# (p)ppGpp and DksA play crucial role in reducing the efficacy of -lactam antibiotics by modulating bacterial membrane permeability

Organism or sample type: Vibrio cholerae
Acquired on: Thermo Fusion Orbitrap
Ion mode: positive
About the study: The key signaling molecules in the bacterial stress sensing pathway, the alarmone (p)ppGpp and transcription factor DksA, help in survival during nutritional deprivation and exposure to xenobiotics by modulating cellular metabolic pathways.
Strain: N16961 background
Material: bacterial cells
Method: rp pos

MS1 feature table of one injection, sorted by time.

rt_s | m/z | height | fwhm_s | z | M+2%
407 | 165.0910 | 1.7e4 | 50 | - | -
407 | 364.1867 | 1.6e4 | 11 | - | -
407 | 593.1578 | 1.0e4 | 241 | - | -
407 | 83.0493 | 5.9e3 | 20 | - | -
407 | 169.0472 | 5.6e3 | 11 | - | -
407 | 191.1431 | 5.4e3 | 9 | - | -
408 | 745.3859 | 3.7e4 | 5 | - | -
408 | 171.0992 | 2.0e4 | 16 | - | -
408 | 120.9809 | 1.8e4 | 231 | - | -
408 | 288.1919 | 1.6e4 | 12 | - | -
410 | 141.0910 | 1.7e4 | 23 | - | -
410 | 223.0955 | 5.8e3 | 69 | - | -
410 | 225.1478 | 5.0e3 | 14 | - | -
412 | 225.1850 | 6.5e3 | 119 | - | -
412 | 112.0758 | 6.2e3 | 85 | - | -
412 | 158.0812 | 6.1e3 | 37 | - | -
412 | 164.1362 | 4.9e3 | 18 | - | -
414 | 346.1973 | 4.4e4 | 7 | - | -
414 | 125.0598 | 1.9e4 | 161 | - | -
414 | 165.1274 | 6.5e3 | 73 | - | -
414 | 212.0530 | 6.2e3 | 30 | - | -
414 | 129.0660 | 4.9e3 | 14 | - | -
414 | 181.0496 | 4.6e3 | 43 | - | -
415 | 531.2128 | 2.0e4 | 7 | - | -
415 | 528.3028 | 2.0e4 | 7 | - | -
415 | 432.5161 | 1.2e4 | 7 | - | -
415 | 129.0544 | 6.8e3 | 39 | - | -
415 | 164.9771 | 5.5e3 | 20 | - | -
415 | 198.0373 | 5.4e3 | 16 | - | -
415 | 175.1112 | 5.1e3 | 35 | - | -
415 | 243.2319 | 4.9e3 | 11 | - | -
417 | 177.1638 | 1.5e4 | 489 | - | -
417 | 468.1020 | 8.1e3 | 108 | - | -
417 | 134.0380 | 5.8e3 | 12 | - | -
419 | 135.0441 | 2.1e4 | 18 | - | -
419 | 495.2449 | 1.8e4 | 11 | - | -
419 | 518.2824 | 1.6e4 | 11 | - | -
419 | 225.1823 | 1.2e4 | 225 | - | -
419 | 173.0809 | 9.9e3 | 57 | - | -
419 | 195.0628 | 9.9e3 | 14 | - | -
419 | 157.0260 | 9.8e3 | 9 | - | -
419 | 488.2716 | 7.4e3 | 11 | - | -
419 | 375.0951 | 6.0e3 | 12 | - | -
419 | 117.1023 | 6.0e3 | 133 | - | -
419 | 150.0155 | 4.7e3 | 18 | - | -
421 | 563.6071 | 4.3e4 | 5 | - | -
421 | 133.9593 | 6.3e3 | 62 | - | -
421 | 143.0815 | 6.0e3 | 35 | - | -
421 | 273.2061 | 5.9e3 | 51 | - | -
421 | 236.2091 | 4.7e3 | 27 | - | -
422 | 473.2973 | 1.4e4 | 11 | - | -
422 | 267.2320 | 6.1e3 | 30 | - | -
422 | 307.1125 | 6.1e3 | 83 | - | -
422 | 257.1360 | 5.3e3 | 25 | - | -
422 | 259.1904 | 5.0e3 | 18 | - | -
422 | 153.0528 | 5.0e3 | 12 | - | -
424 | 153.0339 | 2.9e4 | 231 | - | -
424 | 443.2865 | 2.9e4 | 7 | - | -
424 | 141.0910 | 1.5e4 | 21 | - | -
424 | 153.0538 | 8.8e3 | 20 | - | -
426 | 289.1622 | 3.0e4 | 5 | - | -
426 | 149.9974 | 1.4e4 | 229 | - | -
426 | 167.0679 | 9.0e3 | 73 | - | -
426 | 252.1887 | 6.0e3 | 46 | - | -
428 | 399.1277 | 4.3e4 | 5 | - | -
428 | 340.2596 | 3.5e4 | 7 | - | -
428 | 209.1148 | 1.4e4 | 14 | - | -
428 | 226.1591 | 6.1e3 | 43 | - | -
428 | 305.2517 | 4.9e3 | 59 | - | -
428 | 289.2374 | 4.8e3 | 12 | - | -
430 | 362.2415 | 2.1e4 | 7 | - | -
430 | 171.1015 | 1.3e4 | 39 | - | -
430 | 417.2346 | 1.2e4 | 16 | - | -
430 | 342.2389 | 8.4e3 | 14 | - | -
430 | 145.0859 | 8.3e3 | 12 | - | -
431 | 479.1434 | 8.8e3 | 124 | - | -
431 | 137.0598 | 6.2e3 | 76 | - | -
431 | 190.0863 | 5.2e3 | 16 | - | -
433 | 236.6783 | 4.6e4 | 7 | - | -
433 | 477.1463 | 3.2e4 | 300 | - | -
433 | 185.0808 | 1.5e4 | 28 | - | -
433 | 237.1831 | 1.1e4 | 87 | - | -
433 | 255.1955 | 6.2e3 | 135 | - | -
433 | 145.0496 | 6.0e3 | 37 | - | -
433 | 179.1053 | 4.6e3 | 20 | - | -
435 | 127.0754 | 4.0e4 | 60 | - | -
435 | 235.0941 | 1.7e4 | 11 | - | -
435 | 244.0945 | 1.4e4 | 27 | - | -
435 | 160.0968 | 7.5e3 | 71 | - | -
435 | 136.0757 | 6.4e3 | 32 | - | -
435 | 133.9607 | 6.1e3 | 16 | - | -
435 | 211.2057 | 6.1e3 | 60 | - | -
437 | 446.2609 | 4.5e4 | 5 | - | -
437 | 415.2540 | 3.0e4 | 11 | - | -
437 | 359.2107 | 6.5e3 | 115 | - | -
437 | 393.2977 | 6.0e3 | 28 | - | -
438 | 279.1704 | 3.5e4 | 9 | - | -
438 | 438.1931 | 9.1e3 | 7 | - | -
438 | 250.1035 | 6.5e3 | 20 | - | -
438 | 281.2476 | 5.4e3 | 35 | - | -
438 | 241.9540 | 4.9e3 | 39 | - | -
438 | 172.1414 | 4.9e3 | 25 | - | -
438 | 203.0590 | 4.6e3 | 12 | - | -
440 | 380.1818 | 2.8e4 | 7 | - | -
440 | 109.0761 | 1.1e4 | 278 | - | -
440 | 413.2760 | 7.7e3 | 12 | - | -
440 | 594.1579 | 6.6e3 | 14 | - | -
440 | 139.0503 | 5.9e3 | 87 | - | -
440 | 175.0359 | 5.7e3 | 18 | - | -
440 | 142.9494 | 5.2e3 | 43 | - | -
440 | 209.0784 | 5.1e3 | 12 | - | -
442 | 171.1015 | 1.2e4 | 23 | - | -
442 | 271.1693 | 9.7e3 | 12 | - | -
442 | 215.1430 | 9.1e3 | 20 | - | -
442 | 76.0395 | 6.1e3 | 23 | - | -
444 | 213.0734 | 1.8e4 | 18 | - | -
444 | 132.0656 | 1.3e4 | 294 | - | -
444 | 164.9801 | 7.1e3 | 82 | - | -
444 | 144.1019 | 5.7e3 | 20 | - | -
444 | 169.0476 | 5.0e3 | 12 | - | -
444 | 207.0991 | 4.4e3 | 20 | - | -
446 | 431.2501 | 1.4e4 | 18 | - | -
446 | 359.2290 | 1.3e4 | 18 | - | -
446 | 270.0973 | 9.9e3 | 11 | - | -
446 | 146.0812 | 7.0e3 | 238 | - | -
446 | 241.1799 | 6.1e3 | 21 | - | -
446 | 104.0707 | 6.0e3 | 12 | - | -
447 | 225.1120 | 8.2e3 | 25 | - | -
447 | 153.0069 | 5.4e3 | 44 | - | -
447 | 179.1063 | 5.1e3 | 25 | - | -
447 | 201.1122 | 4.5e3 | 20 | - | -
449 | 334.7264 | 1.8e4 | 11 | - | -
449 | 203.1642 | 1.1e4 | 259 | - | -
449 | 195.0652 | 1.1e4 | 14 | - | -
449 | 279.1203 | 8.7e3 | 14 | - | -
449 | 265.1046 | 7.6e3 | 27 | - | -
449 | 313.2141 | 5.5e3 | 32 | - | -
451 | 182.0812 | 1.8e4 | 7 | - | -
451 | 217.0472 | 1.7e4 | 11 | - | -
451 | 179.0683 | 6.5e3 | 30 | - | -
451 | 238.0789 | 6.3e3 | 50 | - | -
451 | 161.0961 | 5.9e3 | 101 | - | -
451 | 171.0628 | 5.6e3 | 39 | - | -
453 | 445.2658 | 2.0e4 | 11 | - | -
453 | 264.0609 | 1.4e4 | 7 | - | -
453 | 333.3000 | 1.2e4 | 422 | - | -
453 | 181.0859 | 7.2e3 | 67 | - | -
453 | 151.9746 | 6.3e3 | 108 | - | -
453 | 163.1118 | 4.8e3 | 25 | - | -
453 | 163.0747 | 4.7e3 | 21 | - | -
454 | 373.2446 | 2.2e4 | 7 | - | -
454 | 191.0679 | 1.4e4 | 11 | - | -
454 | 187.0965 | 8.3e3 | 201 | - | -
454 | 199.0966 | 8.2e3 | 14 | - | -
456 | 342.2388 | 4.2e4 | 9 | - | -
456 | 572.3292 | 3.8e4 | 7 | 1 | -
456 | 425.2759 | 3.5e4 | 7 | - | -
456 | 444.2454 | 1.6e4 | 9 | - | -
456 | 169.0859 | 1.4e4 | 83 | - | -
456 | 185.0804 | 1.4e4 | 9 | - | -
456 | 198.0372 | 6.8e3 | 21 | - | -
456 | 187.0713 | 6.6e3 | 60 | - | -
458 | 153.0911 | 2.8e4 | 103 | - | -
458 | 193.0837 | 2.5e4 | 9 | - | -
458 | 256.2352 | 1.2e4 | 524 | - | -
458 | 167.0227 | 5.6e3 | 14 | - | -
460 | 231.1704 | 2.7e4 | 9 | - | -
460 | 205.0859 | 1.4e4 | 32 | - | -
460 | 151.0752 | 7.2e3 | 18 | - | -
462 | 112.1203 | 1.1e4 | 195 | - | -
462 | 229.1799 | 7.6e3 | 220 | - | -
463 | 344.2545 | 4.6e4 | 9 | - | -
463 | 771.3995 | 4.1e4 | 7 | - | -
463 | 171.1015 | 1.3e4 | 18 | - | -
463 | 277.1047 | 5.6e3 | 9 | - | -
463 | 133.9596 | 5.1e3 | 27 | - | -
465 | 69.0700 | 2.1e4 | 280 | - | -
465 | 374.2290 | 1.6e4 | 9 | - | -
465 | 91.0391 | 1.2e4 | 245 | - | -
465 | 136.1050 | 7.8e3 | 195 | - | -
465 | 253.2526 | 6.3e3 | 35 | - | -
465 | 177.0886 | 4.7e3 | 7 | - | -
467 | 183.0628 | 4.8e4 | 9 | - | -
467 | 564.3593 | 4.5e4 | 5 | - | -
467 | 569.3143 | 3.0e4 | 9 | - | -
467 | 197.0785 | 3.0e4 | 11 | - | -
467 | 547.3326 | 2.7e4 | 5 | - | -
467 | 427.2917 | 1.8e4 | 7 | - | -
467 | 346.2338 | 1.5e4 | 7 | - | -
467 | 457.2480 | 1.4e4 | 7 | - | -
467 | 185.0807 | 1.3e4 | 11 | - | -
467 | 203.1278 | 1.1e4 | 12 | - | -
467 | 221.0784 | 7.4e3 | 37 | - | -
467 | 235.1904 | 6.4e3 | 50 | - | -
467 | 131.0704 | 5.3e3 | 21 | - | -
467 | 153.0530 | 4.1e3 | 23 | - | -
469 | 453.3436 | 2.8e4 | 5 | - | -
469 | 475.3257 | 2.7e4 | 5 | - | -
469 | 394.1974 | 2.3e4 | 11 | - | -
469 | 157.0859 | 1.4e4 | 243 | - | -
